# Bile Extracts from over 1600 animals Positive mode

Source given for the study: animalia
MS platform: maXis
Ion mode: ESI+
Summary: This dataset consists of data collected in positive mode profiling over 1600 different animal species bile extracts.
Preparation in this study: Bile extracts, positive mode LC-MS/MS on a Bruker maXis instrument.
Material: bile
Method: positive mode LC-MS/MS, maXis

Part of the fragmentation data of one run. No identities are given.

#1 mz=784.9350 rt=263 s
strong (>30%): 462.2668 480.2803 498.2941 516.3032 536.2628 538.2800 539.2896
medium (5-30%): 148.0008 227.1425 335.2358 337.2528 395.2485 411.2220 413.2547 462.1673 463.2694 464.2682 480.1950 481.2804 482.2863 483.2600 496.2735 499.2846 503.2666 514.2969 517.3133 518.2559 520.2245 520.2769 521.2360 521.2861 537.2679 538.1999 539.2629 540.2830 560.2712

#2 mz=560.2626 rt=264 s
strong (>30%): 560.2606
medium (5-30%): 558.2514
weak (<5%): 143.0792 147.0965 157.0966 199.1336 242.0020 255.2061 265.1143 319.2446 335.2325 337.2585 338.2479 433.2795 462.2449 480.2978 486.2263 506.2446 516.1713 517.1887 522.1717 522.2045 523.2303 524.1167 524.2007 524.2414 525.2388 534.1356 552.2482 558.1569

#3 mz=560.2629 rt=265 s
strong (>30%): 558.2471 560.2612
weak (<5%): 126.0100 148.0052 157.0977 208.0561 251.1747 254.1950 256.1620 379.2211 426.2101 427.2389 437.3013 516.1601 522.1950 524.2067 524.2402 525.2479 555.2437 558.1559

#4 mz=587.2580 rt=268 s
strong (>30%): 587.2575
medium (5-30%): 281.2253 335.2184 426.2604 428.2721 442.3654 443.3889 491.3192 492.3297 507.3034 551.2420 560.2361 569.2530 570.2050 570.2484
weak (<5%): 126.0143 209.0065 211.1469 235.1462 263.1588 279.1707 305.1262 413.9708 460.2568 460.3907 511.1861 544.2127 549.3646 558.0135 569.1807

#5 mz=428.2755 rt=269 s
strong (>30%): 428.2749
medium (5-30%): 426.2595
weak (<5%): 426.1507

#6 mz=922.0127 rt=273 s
strong (>30%): 922.0203
medium (5-30%): 273.1833 293.1729 311.2559 322.2409 354.2660 357.2513 372.2791 390.2929 397.3019 406.2790 408.3104 415.1950 415.2852 459.2542 460.2345 462.2376 462.2683 463.2715 473.3105 477.2661 496.2584 498.2679 514.2709 516.3335 528.2383 609.2780

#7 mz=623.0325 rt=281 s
strong (>30%): 477.9880 540.0071 623.0310
medium (5-30%): 289.9432 331.9550 333.9455 351.9566 391.9780 393.9659 395.9678 413.9762 415.9735 455.9878 457.9814 475.9947 478.9785 541.0100 558.0204
weak (<5%): 287.9468 290.9342 309.9438 329.9507 353.9510 373.9673 559.0266

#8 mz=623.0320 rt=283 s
strong (>30%): 477.9917 540.0064 558.0170 623.0305
medium (5-30%): 204.9733 287.9477 289.9421 331.9529 351.9614 353.9516 373.9641 393.9711 395.9680 413.9758 415.9700 455.9875 457.9739 475.9972 478.9832 541.0110
weak (<5%): 247.9342 248.9807 269.9372 290.9259 325.0644 329.9531 391.9767 411.9834

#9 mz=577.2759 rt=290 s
strong (>30%): 577.2770
medium (5-30%): 142.9375
weak (<5%): 123.0991 142.8923 142.9726 147.1019 159.1208 169.1014 199.1418 200.1154 225.1587 251.1015 288.0773 363.3031 381.3176 399.3415 435.2714 436.2758 443.2867 453.2834 457.2220 457.3578 461.3021 462.2850 475.3240 476.3373 524.2622 541.2751 542.2324 542.2988 543.2154 543.2845 556.2440 557.2220 560.3002 561.2960

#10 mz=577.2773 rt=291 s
strong (>30%): 577.2784
medium (5-30%): 142.9366 455.3132
weak (<5%): 148.0064 160.9452 183.9757 288.1807 417.3355 453.2914 455.2690 456.3041 457.3179 461.3084 462.2990 475.3356 505.3342 538.2559 539.2717 558.3236 575.2401

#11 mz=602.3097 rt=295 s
strong (>30%): 602.3080
weak (<5%): 142.9371 148.0000 173.1301 282.0401 307.2453 319.0963 465.2483 544.2598 565.2747 600.2883

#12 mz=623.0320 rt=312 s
strong (>30%): 393.9716 477.9910 540.0062 623.0317
medium (5-30%): 247.9331 269.9388 289.9421 290.9310 292.9178 331.9537 333.9516 351.9551 353.9590 373.9627 395.9723 413.9789 415.9720 455.9890 457.9769 475.9963 478.9847 541.0062 558.0121
weak (<5%): 125.9914 204.9709 287.9517 329.9491 349.9598 354.9403 557.9275

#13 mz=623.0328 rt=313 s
strong (>30%): 477.9912 540.0060 558.0193 623.0310
medium (5-30%): 287.9421 289.9453 290.9280 331.9525 351.9556 353.9556 393.9683 413.9749 415.9709 455.9867 457.9837 475.9914 478.9905 541.0070 559.0263
weak (<5%): 125.9887 247.9311 269.9366 291.9293 311.9513 333.9494 373.9737 391.9716

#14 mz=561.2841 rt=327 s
strong (>30%): 142.9361 561.2824
weak (<5%): 142.8964 144.9321 317.0949 365.3127

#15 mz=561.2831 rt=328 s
strong (>30%): 142.9373 561.2828
weak (<5%): 140.0646 144.9345 147.1148 160.9484 558.2361 559.2354

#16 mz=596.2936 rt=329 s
strong (>30%): 573.2775
medium (5-30%): 147.1202 184.9830 459.3421 555.2732 556.2713 561.2905 573.1679 574.2812 575.2595 591.2236 591.2972 593.2888
weak (<5%): 109.0983 143.0854 175.0325 201.1590 338.9014 481.3461 510.2125 539.2899 592.2979

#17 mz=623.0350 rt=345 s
strong (>30%): 477.9876 540.0063 623.0305
medium (5-30%): 125.9925 289.9392 331.9486 351.9607 393.9690 413.9753 415.9709 455.9808 457.9676 475.9907 478.9846 541.0054 558.0217
weak (<5%): 269.9356 274.9321 290.9250 353.9571 354.9406 373.9678 557.9547

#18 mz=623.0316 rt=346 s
strong (>30%): 477.9881 540.0078 623.0304
medium (5-30%): 289.9453 331.9540 333.9490 351.9548 352.9417 353.9563 393.9684 413.9741 415.9760 455.9866 457.9818 475.9917 541.0079 558.0161 559.0178
weak (<5%): 290.9231 291.9391 478.9885

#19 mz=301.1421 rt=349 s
strong (>30%): 282.3134
medium (5-30%): 133.1031 177.0630 215.1137 253.1781 282.2598 283.2592 283.2970 283.3211

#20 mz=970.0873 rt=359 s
strong (>30%): 349.0559 644.0056
medium (5-30%): 350.0606 367.0625 390.0801 645.0153

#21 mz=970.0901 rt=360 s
strong (>30%): 349.0571 644.0135
medium (5-30%): 348.9909 350.0604 367.0621 645.0139
weak (<5%): 96.0328 204.1004 342.0275 348.9175 646.0008 711.0149

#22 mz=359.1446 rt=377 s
strong (>30%): 359.1436
medium (5-30%): 149.0227 303.0764 304.0921
weak (<5%): 155.0533 166.9245 167.0336 170.9848 237.9238 245.0786 247.0131 259.0182 303.0309

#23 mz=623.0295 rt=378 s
strong (>30%): 477.9887 540.0074 558.0109 623.0291
medium (5-30%): 204.9746 289.9433 309.9505 331.9403 351.9600 353.9474 393.9715 413.9771 415.9648 455.9856 457.9756 475.9926 478.9950 541.0094
weak (<5%): 206.9712 287.9422 354.9440 373.9630 391.9687 414.9565 478.9601 494.0035 559.0025

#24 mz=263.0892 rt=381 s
strong (>30%): 149.0203
medium (5-30%): 121.0292 150.0277 167.0305

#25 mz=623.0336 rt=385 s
strong (>30%): 477.9884 540.0061 558.0143 623.0306
medium (5-30%): 204.9706 289.9438 290.9290 291.9398 329.9557 331.9540 333.9465 349.9634 351.9441 353.9576 393.9630 413.9778 415.9673 455.9886 457.9850 475.9896 539.8534 541.0063 559.0189
weak (<5%): 168.0024 269.9385 274.9369 287.9443 373.9703 391.9715 495.9920

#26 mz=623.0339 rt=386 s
strong (>30%): 477.9865 540.0058 623.0324
medium (5-30%): 269.9344 289.9422 290.9294 331.9551 349.9627 351.9507 352.9437 393.9692 395.9612 413.9787 415.9604 455.9829 457.9876 475.9881 519.9959 541.0111 558.0173
weak (<5%): 125.9876 245.9360 287.9517 333.9469 416.9553 478.9798 602.0206

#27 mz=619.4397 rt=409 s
strong (>30%): 477.9836 540.0059 558.0180 619.4372
medium (5-30%): 289.9358 290.9291 291.9376 329.9516 331.9529 349.9662 351.9596 373.9559 393.9696 411.9763 413.9763 415.9680 455.9891 457.9826 475.9134 475.9913 477.9338 541.0135
weak (<5%): 168.0000 204.9719 245.9372 267.9415 274.9307 353.9346 391.9766 478.9700 496.0150 539.8748 557.9028 559.0165

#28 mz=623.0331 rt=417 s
strong (>30%): 477.9882 540.0070 558.0156 623.0300
medium (5-30%): 125.9887 247.9344 287.9426 289.9393 292.9261 309.9492 331.9528 351.9588 352.9448 353.9508 391.9783 393.9680 413.9783 415.9749 416.9678 455.9923 475.9947 477.0049 478.9685 540.9978
weak (<5%): 269.9373 291.9384 333.9465 349.9677 395.9605 411.9760 414.9496 457.9720 539.9000 559.0287

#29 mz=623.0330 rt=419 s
strong (>30%): 393.9747 477.9802 540.0041 558.0131 623.0303
medium (5-30%): 125.9887 309.9581 329.9565 331.9512 351.9610 352.9422 395.9714 413.9839 415.9772 455.9865 457.9780 475.9931 478.9956 541.0087
weak (<5%): 269.9413 287.9475 289.9427 291.9409 349.9632 353.9525 373.9597 559.0157

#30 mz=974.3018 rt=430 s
strong (>30%): 353.2626 643.9881 644.0245
medium (5-30%): 116.0700 134.9967 158.0226 158.9616 184.0585 184.0756 200.9410 226.9447 241.0755 354.2439 355.2631 373.2198 567.0870 644.9641 645.0148 705.2399 972.5226
